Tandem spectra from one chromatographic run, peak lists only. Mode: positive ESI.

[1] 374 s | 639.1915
        mz     I(rel)
---------------------
   134.996       50.0
   137.006       52.1
   154.082       50.0
   201.071       54.2
   227.120       55.2
   259.110       51.0
   288.157       63.5
   301.139       53.1
   331.179       62.5
   553.286      100.0

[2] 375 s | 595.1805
        mz     I(rel)
---------------------
   127.041       44.8
   202.071       43.0
   223.740       51.4
   243.128       42.1
   274.132       49.5
   317.115       57.0
   371.165      100.0
   469.260       44.8
   487.301       44.8
   495.972       43.9

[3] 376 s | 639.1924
        mz     I(rel)
---------------------
   155.077       32.8
   171.062       44.8
   183.091       35.3
   199.094       36.3
   287.149       45.8
   332.181       39.8
   361.188       90.0
   362.189       52.7
   553.299      100.0
   554.308       36.3

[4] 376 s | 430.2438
        mz     I(rel)
---------------------
   138.925       12.2
   143.091        9.2
   162.901       10.6
   181.921       10.4
   217.088       25.1
   234.220        8.8
   240.877       10.6
   304.866       10.4
   311.295      100.0
   312.323       10.6

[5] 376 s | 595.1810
        mz     I(rel)
---------------------
   106.946       18.0
   127.034       17.7
   130.024       15.1
   155.065       16.4
   301.142       19.9
   317.120       40.7
   347.177       21.5
   348.176       29.7
   509.270      100.0
   510.262       22.7

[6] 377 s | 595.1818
        mz     I(rel)
---------------------
   109.025       37.7
   133.982       37.7
   161.039       40.6
   201.070       35.5
   215.089       45.6
   243.114       68.8
   317.110       55.0
   331.701       47.1
   509.269      100.0
   582.615       39.1

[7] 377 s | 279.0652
        mz     I(rel)
---------------------
   102.102        3.3
   105.986        3.1
   121.029       16.3
   122.033        5.7
   145.948        2.9
   148.913        2.6
   149.024      100.0
   150.030       10.6
   201.049        2.7
   264.122        2.8

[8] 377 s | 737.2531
        mz     I(rel)
---------------------
   229.095       91.6
   264.915       91.6
   305.100      100.0
   337.128       91.6
   357.158       91.6
   363.076       91.6
   372.172       97.9
   389.169       95.8
   424.245       91.6
   605.085       85.4

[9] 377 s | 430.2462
        mz     I(rel)
---------------------
    99.070       25.7
   147.049       24.3
   147.114       20.3
   151.938       23.3
   181.123       19.3
   196.099       20.8
   201.054       22.3
   311.295      100.0
   312.296       34.2
   415.270       23.3

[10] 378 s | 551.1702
        mz     I(rel)
---------------------
   112.045       56.8
   156.073       70.4
   186.089       95.1
   199.084       56.8
   199.109       63.0
   223.077       66.7
   229.101       60.5
   269.104       59.3
   465.242      100.0
   519.330       64.2

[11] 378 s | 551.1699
        mz     I(rel)
---------------------
   111.041       45.5
   156.076       40.6
   199.101       45.5
   200.094       33.2
   259.119       33.7
   271.147       46.5
   303.134       31.2
   425.220       30.7
   465.245      100.0
   466.249       36.1

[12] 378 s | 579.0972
        mz     I(rel)
---------------------
   107.970       11.3
   125.090       11.9
   189.009       11.6
   245.073       10.0
   262.904       13.7
   301.140      100.0
   302.147       17.0
   302.174       16.2
   455.200       10.0
   484.187       10.0

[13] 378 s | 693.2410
        mz     I(rel)
---------------------
   189.015       46.5
   192.992       39.5
   301.140      100.0
   371.166       55.3
   372.150       43.0
   419.184       51.8
   439.841       46.5
   479.926       39.5
   512.085       40.3
   691.463       39.5

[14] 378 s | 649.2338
        mz     I(rel)
---------------------
   156.981       67.7
   194.047       66.1
   223.092       77.4
   287.125       88.7
   312.870       75.8
   346.885      100.0
   372.139       70.9
   481.247       77.4
   565.245       61.3
   595.318       93.5

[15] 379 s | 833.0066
        mz     I(rel)
---------------------
   243.945       27.6
   278.888       30.3
   284.089       27.0
   285.095       28.3
   395.153      100.0
   461.103       55.9
   463.102       29.0
   469.316       30.3
   554.105       27.6
   829.712       32.9

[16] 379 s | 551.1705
        mz     I(rel)
---------------------
   127.035       59.6
   155.068       46.4
   156.076       55.0
   171.060       43.7
   186.088       30.5
   200.097       31.8
   215.089       43.7
   271.146       29.5
   287.140       54.1
   465.247      100.0

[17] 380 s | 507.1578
        mz     I(rel)
---------------------
   127.037       50.0
   171.059      100.0
   195.143       53.4
   215.087       43.2
   313.909       48.3
   384.362       44.9
   415.262       47.5
   421.217       94.9
   422.234       44.9
   505.342       49.1

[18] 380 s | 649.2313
        mz     I(rel)
---------------------
   248.884       92.6
   371.169      100.0
   412.020      100.0
   469.307       83.3
   481.270       77.8
   529.117       90.7
   566.073       92.6
   575.011       85.2
   580.277       96.3
   606.863       96.3

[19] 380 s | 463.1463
        mz     I(rel)
---------------------
   105.078       92.4
   156.946      100.0
   188.067       94.3
   243.056       81.1
   259.950       83.0
   312.130       84.9
   377.212       98.1
   386.300       84.9
   389.212       86.8
   396.185       84.9

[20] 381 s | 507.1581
        mz     I(rel)
---------------------
   127.040       58.5
   142.060       54.4
   155.069       61.9
   200.097       38.1
   243.122      100.0
   245.096       40.1
   287.138       42.9
   382.187       51.7
   421.218       97.3
   505.339       61.9

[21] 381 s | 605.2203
        mz     I(rel)
---------------------
   158.960       76.3
   206.037       84.7
   323.391       74.6
   378.899       71.2
   421.208       71.2
   437.240      100.0
   531.441       81.3
   566.130       89.8
   570.048       72.9
   600.705       89.8

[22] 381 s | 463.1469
        mz     I(rel)
---------------------
   136.036       50.5
   145.081       49.4
   199.088      100.0
   199.114       56.2
   300.966       62.9
   337.166       80.9
   365.139       56.2
   383.165       56.2
   419.189       67.4
   458.244       56.2

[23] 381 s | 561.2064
        mz     I(rel)
---------------------
   105.067       74.6
   111.111       87.3
   136.108       77.8
   219.011       66.6
   323.326       82.6
   371.161      100.0
   393.210      100.0
   414.896       65.1
   504.894       69.8
   546.075       69.8

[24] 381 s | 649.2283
        mz     I(rel)
---------------------
   128.960       92.7
   133.060      100.0
   210.042       90.9
   223.091       87.3
   321.700       83.6
   324.128       92.7
   373.175      100.0
   373.210       92.7
   387.184       80.0
   566.130       83.6

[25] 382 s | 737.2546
        mz     I(rel)
---------------------
   126.056       83.6
   148.964      100.0
   265.962       81.8
   270.978       81.8
   279.882       83.6
   283.121       87.3
   371.172       80.0
   371.179      100.0
   372.164       85.4
   393.787       80.0

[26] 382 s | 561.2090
        mz     I(rel)
---------------------
   163.038       55.4
   179.105       55.4
   200.927       68.7
   328.327       59.0
   343.047       56.6
   371.150       75.9
   393.206      100.0
   459.681       54.2
   517.380       56.6
   532.124       63.9

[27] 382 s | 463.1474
        mz     I(rel)
---------------------
   132.052       71.6
   190.023       79.9
   302.757       85.0
   311.673      100.0
   319.892       76.7
   337.171       89.9
   339.162       83.3
   345.170       78.3
   385.290       75.0
   419.177       83.3

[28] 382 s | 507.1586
        mz     I(rel)
---------------------
   127.036       50.0
   142.057       49.0
   158.960       42.9
   205.018       42.9
   220.947       47.0
   222.895       45.9
   228.125       48.0
   302.992       44.9
   372.161      100.0
   435.459       47.0

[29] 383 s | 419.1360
        mz     I(rel)
---------------------
   105.077       86.0
   155.062       79.0
   158.965       73.7
   163.035       72.0
   181.044       73.7
   189.017       89.5
   196.140       77.2
   229.161      100.0
   235.128       86.0
   321.125       72.0

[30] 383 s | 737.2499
        mz     I(rel)
---------------------
   225.111       86.0
   265.128       86.0
   279.919       90.0
   373.161       84.0
   398.767       88.0
   411.135       94.0
   469.207      100.0
   476.526       90.0
   592.092       84.0
   735.544       84.0

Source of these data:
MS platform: maXis
Study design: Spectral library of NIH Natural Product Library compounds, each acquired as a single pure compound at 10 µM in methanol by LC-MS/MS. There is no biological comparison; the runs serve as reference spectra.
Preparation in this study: Compounds diluted from 10 mM DMSO stock to 10 µM in methanol; Kinetex C18 column, 7 min water-acetonitrile gradient with 0.1% formic acid; maXis qTOF, positive ESI, data-dependent MS/MS.
Run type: standard
Method: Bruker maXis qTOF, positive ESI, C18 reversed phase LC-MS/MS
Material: natural product library compound MLS001140379
Data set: NIH Natural Products Library
